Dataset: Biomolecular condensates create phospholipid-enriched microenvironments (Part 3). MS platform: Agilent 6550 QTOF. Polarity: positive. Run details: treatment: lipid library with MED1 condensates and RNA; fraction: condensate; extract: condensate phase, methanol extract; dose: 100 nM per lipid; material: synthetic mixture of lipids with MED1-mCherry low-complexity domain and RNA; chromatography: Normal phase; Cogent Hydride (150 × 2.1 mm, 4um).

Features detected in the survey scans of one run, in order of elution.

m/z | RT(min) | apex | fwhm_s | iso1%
327.211 | 25.47 | 1.7e4 | 4 | -
209.079 | 25.47 | 1.5e4 | 15 | -
273.219 | 25.47 | 1.5e4 | 22 | -
279.267 | 25.47 | 7.9e3 | 52 | -
278.261 | 25.47 | 5.8e3 | 24 | -
199.094 | 25.47 | 4.8e3 | 30 | -
280.255 | 25.47 | 4.7e3 | 28 | -
322.292 | 25.47 | 4.7e3 | 26 | -
139.111 | 25.47 | 4.0e3 | 6 | -
215.093 | 25.47 | 3.9e3 | 5 | -
150.025 | 25.47 | 3.3e3 | 13 | -
351.077 | 25.48 | 1.3e4 | 30 | -
239.125 | 25.48 | 1.1e4 | 21 | -
155.030 | 25.48 | 7.7e3 | 25 | -
313.245 | 25.48 | 4.8e3 | 6 | -
181.159 | 25.48 | 4.1e3 | 9 | -
341.240 | 25.48 | 4.0e3 | 10 | -
217.080 | 25.48 | 3.8e3 | 13 | -
413.266 | 25.48 | 3.4e3 | 21 | -
197.150 | 25.50 | 2.7e4 | 20 | -
115.036 | 25.50 | 2.3e4 | 22 | -
227.197 | 25.50 | 1.3e4 | 18 | -
107.046 | 25.50 | 1.2e4 | 18 | -
400.252 | 25.50 | 5.6e3 | 28 | -
260.151 | 25.50 | 4.7e3 | 28 | -
241.143 | 25.50 | 4.6e3 | 27 | -
298.204 | 25.50 | 3.7e3 | 21 | -
260.195 | 25.50 | 3.0e3 | 6 | -
111.043 | 25.50 | 2.5e3 | 9 | -
337.060 | 25.52 | 1.5e4 | 27 | -
259.197 | 25.52 | 1.3e4 | 19 | -
176.136 | 25.52 | 1.1e4 | 16 | -
340.212 | 25.52 | 8.1e3 | 31 | -
372.251 | 25.52 | 6.8e3 | 28 | -
339.222 | 25.52 | 6.7e3 | 33 | -
368.226 | 25.52 | 6.2e3 | 37 | -
121.060 | 25.52 | 4.9e3 | 4 | -
229.152 | 25.52 | 3.4e3 | 12 | -
324.266 | 25.52 | 3.0e3 | 9 | -
665.149 | 25.52 | 2.6e3 | 12 | -
